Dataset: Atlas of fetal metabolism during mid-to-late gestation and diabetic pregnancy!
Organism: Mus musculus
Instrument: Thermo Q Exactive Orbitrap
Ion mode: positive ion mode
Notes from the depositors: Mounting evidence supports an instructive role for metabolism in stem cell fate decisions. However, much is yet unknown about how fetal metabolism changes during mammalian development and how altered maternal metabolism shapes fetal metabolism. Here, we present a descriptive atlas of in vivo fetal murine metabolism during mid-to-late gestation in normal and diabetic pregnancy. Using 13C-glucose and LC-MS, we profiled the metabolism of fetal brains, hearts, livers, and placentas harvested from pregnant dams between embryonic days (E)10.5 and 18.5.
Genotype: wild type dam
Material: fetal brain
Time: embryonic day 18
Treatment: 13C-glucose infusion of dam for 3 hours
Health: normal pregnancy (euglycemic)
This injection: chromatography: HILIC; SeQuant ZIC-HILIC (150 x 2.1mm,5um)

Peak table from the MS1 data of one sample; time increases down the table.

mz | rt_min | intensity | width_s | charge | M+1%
149.1169 | 6.62 | 1.8e4 | 32 | - | -
150.1120 | 6.62 | 1.7e4 | 26 | - | -
164.0288 | 6.68 | 1.4e5 | 16 | - | -
212.1773 | 6.68 | 7.9e4 | 32 | - | -
350.1001 | 6.68 | 6.6e4 | 19 | - | -
252.1067 | 6.68 | 5.4e4 | 22 | - | -
208.0776 | 6.68 | 5.3e4 | 19 | - | -
574.0922 | 6.68 | 4.8e4 | 19 | - | -
277.0883 | 6.68 | 4.7e4 | 26 | - | -
200.1123 | 6.68 | 4.6e4 | 22 | - | -
207.1074 | 6.68 | 4.4e4 | 19 | - | -
416.1544 | 6.68 | 4.2e4 | 13 | - | -
345.1673 | 6.68 | 3.7e4 | 19 | - | -
375.1157 | 6.68 | 2.9e4 | 13 | - | -
413.1749 | 6.68 | 2.3e4 | 13 | - | -
190.1181 | 6.68 | 2.3e4 | 22 | - | -
401.1748 | 6.68 | 2.0e4 | 22 | - | -
168.1226 | 6.68 | 1.6e4 | 29 | - | -
235.1683 | 6.68 | 1.3e4 | 22 | - | -
120.0996 | 6.74 | 1.8e5 | 19 | - | -
292.1015 | 6.74 | 1.5e5 | 22 | 1 | 16
314.0833 | 6.74 | 1.4e5 | 16 | - | -
213.0841 | 6.74 | 1.2e5 | 16 | - | -
384.1482 | 6.74 | 9.0e4 | 25 | - | -
176.1275 | 6.74 | 8.7e4 | 22 | - | -
380.1497 | 6.74 | 7.1e4 | 13 | - | -
411.1593 | 6.74 | 6.8e4 | 16 | - | -
543.1811 | 6.74 | 6.6e4 | 16 | - | -
260.1707 | 6.74 | 5.4e4 | 22 | - | -
301.1416 | 6.74 | 5.0e4 | 23 | - | -
221.0415 | 6.74 | 4.8e4 | 19 | - | -
189.1057 | 6.74 | 4.7e4 | 26 | - | -
382.1989 | 6.74 | 4.2e4 | 35 | - | -
354.0752 | 6.74 | 4.0e4 | 13 | - | -
372.0819 | 6.74 | 3.9e4 | 16 | - | -
219.0968 | 6.74 | 3.9e4 | 25 | - | -
155.0422 | 6.74 | 3.9e4 | 19 | - | -
422.1043 | 6.74 | 3.5e4 | 19 | - | -
429.1570 | 6.74 | 3.3e4 | 22 | - | -
200.1023 | 6.74 | 2.8e4 | 19 | - | -
246.1327 | 6.74 | 2.5e4 | 57 | - | -
210.0844 | 6.74 | 1.9e4 | 13 | - | -
439.2089 | 6.74 | 1.8e4 | 25 | - | -
249.0362 | 6.74 | 1.6e4 | 19 | - | -
120.1012 | 6.79 | 1.8e5 | 19 | - | -
274.0909 | 6.79 | 1.8e5 | 22 | 1 | 15
205.1176 | 6.79 | 1.6e5 | 19 | - | -
120.0559 | 6.79 | 1.5e5 | 13 | - | -
120.0711 | 6.79 | 1.4e5 | 16 | - | -
233.0622 | 6.79 | 1.4e5 | 16 | 1 | 25
212.0579 | 6.79 | 1.3e5 | 23 | - | -
120.0742 | 6.79 | 1.3e5 | 16 | - | -
120.0468 | 6.79 | 1.3e5 | 13 | - | -
174.0755 | 6.79 | 1.2e5 | 19 | - | -
133.0604 | 6.79 | 1.2e5 | 22 | - | -
232.0420 | 6.79 | 8.1e4 | 19 | - | -
503.2064 | 6.79 | 7.7e4 | 19 | - | -
120.0725 | 6.79 | 7.6e4 | 19 | - | -
212.0523 | 6.79 | 6.3e4 | 35 | - | -
302.1433 | 6.79 | 5.8e4 | 16 | - | -
313.1221 | 6.79 | 5.6e4 | 22 | - | -
173.0916 | 6.79 | 5.4e4 | 26 | - | -
392.1195 | 6.79 | 5.3e4 | 13 | - | -
396.1273 | 6.79 | 4.9e4 | 13 | - | -
402.1887 | 6.79 | 4.9e4 | 13 | - | -
230.0264 | 6.79 | 4.3e4 | 41 | - | -
187.1070 | 6.79 | 4.3e4 | 19 | - | -
176.0911 | 6.79 | 4.0e4 | 54 | - | -
212.0767 | 6.79 | 3.9e4 | 29 | - | -
119.9608 | 6.79 | 3.7e4 | 19 | - | -
89.1076 | 6.79 | 3.0e4 | 47 | - | -
268.0837 | 6.79 | 2.8e4 | 16 | - | -
102.0663 | 6.79 | 2.5e4 | 19 | - | -
193.1329 | 6.79 | 2.3e4 | 32 | - | -
432.1797 | 6.79 | 2.2e4 | 13 | - | -
359.1826 | 6.79 | 2.2e4 | 19 | - | -
240.0893 | 6.79 | 2.0e4 | 13 | - | -
184.0891 | 6.79 | 1.6e4 | 19 | - | -
302.1334 | 6.84 | 1.8e5 | 19 | - | -
189.0863 | 6.84 | 1.7e5 | 23 | - | -
121.0624 | 6.84 | 1.6e5 | 19 | - | -
290.1334 | 6.84 | 1.6e5 | 19 | - | -
181.0326 | 6.84 | 1.4e5 | 13 | - | -
358.1956 | 6.84 | 1.4e5 | 23 | 1 | 21
213.0937 | 6.84 | 1.3e5 | 44 | - | -
279.0465 | 6.84 | 1.3e5 | 13 | - | -
198.0423 | 6.84 | 8.3e4 | 19 | - | -
212.1153 | 6.84 | 7.3e4 | 19 | - | -
236.0724 | 6.84 | 7.2e4 | 32 | - | -
212.1081 | 6.84 | 6.3e4 | 25 | - | -
474.1593 | 6.84 | 6.2e4 | 13 | - | -
84.0447 | 6.84 | 6.0e4 | 19 | - | -
346.1230 | 6.84 | 5.3e4 | 19 | - | -
250.0845 | 6.84 | 4.8e4 | 19 | - | -
212.0701 | 6.84 | 4.2e4 | 13 | - | -
239.1227 | 6.84 | 4.0e4 | 13 | - | -
487.2772 | 6.84 | 3.9e4 | 16 | - | -
441.1532 | 6.84 | 2.8e4 | 19 | - | -
212.1219 | 6.84 | 2.7e4 | 38 | - | -
327.1020 | 6.84 | 2.7e4 | 19 | - | -
231.0967 | 6.84 | 2.5e4 | 25 | - | -
226.0790 | 6.84 | 2.4e4 | 13 | - | -
502.2737 | 6.84 | 2.4e4 | 23 | - | -
210.0964 | 6.84 | 2.0e4 | 41 | - | -
198.1118 | 6.84 | 2.0e4 | 35 | - | -
110.0714 | 6.84 | 1.5e4 | 25 | - | -
107.0703 | 6.84 | 1.3e4 | 29 | - | -
212.0618 | 6.90 | 1.5e5 | 51 | - | -
212.0129 | 6.90 | 1.0e5 | 9 | - | -
272.1424 | 6.90 | 9.9e4 | 13 | - | -
146.1646 | 6.90 | 8.1e4 | 73 | - | -
308.0896 | 6.90 | 7.3e4 | 29 | - | -
401.2129 | 6.90 | 7.2e4 | 19 | - | -
267.1254 | 6.90 | 7.1e4 | 13 | - | -
268.1291 | 6.90 | 7.0e4 | 13 | - | -
148.0599 | 6.90 | 6.2e4 | 22 | - | -
212.1109 | 6.90 | 5.6e4 | 26 | - | -
245.1123 | 6.90 | 3.3e4 | 29 | - | -
163.9772 | 6.90 | 3.3e4 | 12 | - | -
311.1071 | 6.90 | 3.3e4 | 32 | - | -
230.0780 | 6.90 | 3.0e4 | 16 | - | -
128.0704 | 6.90 | 2.3e4 | 29 | - | -
513.2206 | 6.90 | 2.2e4 | 13 | - | -
208.0631 | 6.90 | 2.1e4 | 13 | - | -
773.0738 | 6.94 | 1.7e5 | 9 | - | -
328.1126 | 6.94 | 7.8e4 | 15 | - | -
309.1277 | 6.94 | 7.8e4 | 22 | 1 | 35
240.1068 | 6.94 | 4.8e4 | 29 | - | -
203.1019 | 6.94 | 4.2e4 | 19 | - | -
745.1357 | 7.00 | 1.6e5 | 12 | - | -
247.1392 | 7.00 | 1.6e5 | 18 | - | -
223.0804 | 7.00 | 1.3e5 | 19 | - | -
280.0908 | 7.00 | 1.3e5 | 24 | - | -
219.1331 | 7.00 | 1.0e5 | 15 | - | -
233.1123 | 7.00 | 1.0e5 | 18 | - | -
385.1523 | 7.00 | 7.6e4 | 9 | - | -
86.0603 | 7.00 | 7.3e4 | 53 | - | -
469.1958 | 7.05 | 1.1e5 | 12 | - | -
144.9816 | 7.05 | 7.9e4 | 19 | - | -
114.0550 | 7.05 | 6.1e4 | 15 | - | -
86.0959 | 7.10 | 1.2e5 | 12 | - | -
110.0071 | 7.10 | 1.0e5 | 30 | - | -
643.1041 | 7.15 | 1.8e5 | 12 | - | -
876.1045 | 7.15 | 1.7e5 | 15 | - | -
751.0917 | 7.15 | 1.5e5 | 15 | - | -
71.0727 | 7.15 | 7.2e4 | 15 | - | -
715.1241 | 7.19 | 1.6e5 | 15 | - | -
273.0171 | 7.19 | 1.0e5 | 24 | - | -
257.0902 | 7.30 | 1.7e5 | 15 | - | -
235.0409 | 7.30 | 1.6e5 | 19 | - | -
598.0963 | 7.35 | 1.5e5 | 15 | - | -
115.0499 | 7.35 | 1.3e5 | 31 | - | -
647.1320 | 7.40 | 1.3e5 | 22 | - | -
91.2861 | 7.40 | 1.2e5 | 16 | - | -
344.1663 | 7.40 | 8.9e4 | 28 | - | -
169.0576 | 7.50 | 1.7e5 | 18 | - | -
73.7899 | 7.50 | 8.5e4 | 19 | - | -
473.1176 | 7.55 | 1.8e5 | 18 | - | -
454.1584 | 7.61 | 1.2e5 | 15 | - | -
296.1546 | 7.61 | 1.2e5 | 12 | - | -
349.1161 | 7.61 | 1.2e5 | 33 | - | -
85.0480 | 7.61 | 7.2e4 | 9 | - | -
768.1194 | 7.66 | 1.3e5 | 15 | - | -
227.1129 | 7.71 | 1.5e5 | 15 | - | -
519.1766 | 7.71 | 1.3e5 | 15 | - | -
309.1279 | 7.76 | 1.1e5 | 15 | - | -
79.0216 | 7.76 | 1.0e5 | 46 | - | -
88.0760 | 7.76 | 9.4e4 | 322 | - | -
342.2006 | 7.76 | 5.6e4 | 33 | - | -
513.1372 | 7.80 | 1.5e5 | 27 | - | -
104.0753 | 7.80 | 1.3e5 | 18 | - | -
104.0850 | 7.80 | 1.1e5 | 12 | - | -
105.0626 | 7.80 | 9.1e4 | 18 | - | -
106.0658 | 7.80 | 8.1e4 | 18 | - | -
297.1463 | 7.80 | 5.4e4 | 15 | - | -
148.1075 | 7.85 | 1.8e5 | 18 | - | -
421.1095 | 7.85 | 1.6e5 | 21 | - | -
148.0411 | 7.85 | 1.5e5 | 24 | - | -
148.0113 | 7.85 | 1.1e5 | 24 | - | -
431.1168 | 7.85 | 1.0e5 | 15 | - | -
150.0604 | 7.85 | 1.0e5 | 18 | - | -
149.0146 | 7.85 | 6.5e4 | 18 | - | -
71.0715 | 7.85 | 3.1e4 | 21 | - | -
104.0996 | 7.90 | 1.5e5 | 30 | - | -
287.1354 | 7.90 | 1.4e5 | 21 | - | -
367.2152 | 7.90 | 1.2e5 | 15 | - | -
89.0703 | 7.90 | 1.0e5 | 21 | - | -
238.0442 | 7.90 | 9.5e4 | 30 | - | -
104.0620 | 7.90 | 9.4e4 | 27 | - | -
124.0868 | 7.90 | 8.9e4 | 238 | - | -
106.0890 | 7.90 | 8.7e4 | 24 | - | -
103.0584 | 7.90 | 8.5e4 | 18 | - | -
119.0895 | 7.90 | 7.6e4 | 468 | - | -
91.7836 | 7.90 | 6.5e4 | 15 | - | -
98.9809 | 7.90 | 5.3e4 | 24 | - | -
146.1648 | 7.90 | 4.2e4 | 36 | - | -
156.0414 | 7.95 | 1.8e5 | 18 | - | -
148.0388 | 7.95 | 1.3e5 | 30 | - | -
353.1070 | 7.95 | 9.5e4 | 18 | - | -
339.1413 | 7.95 | 9.2e4 | 24 | - | -
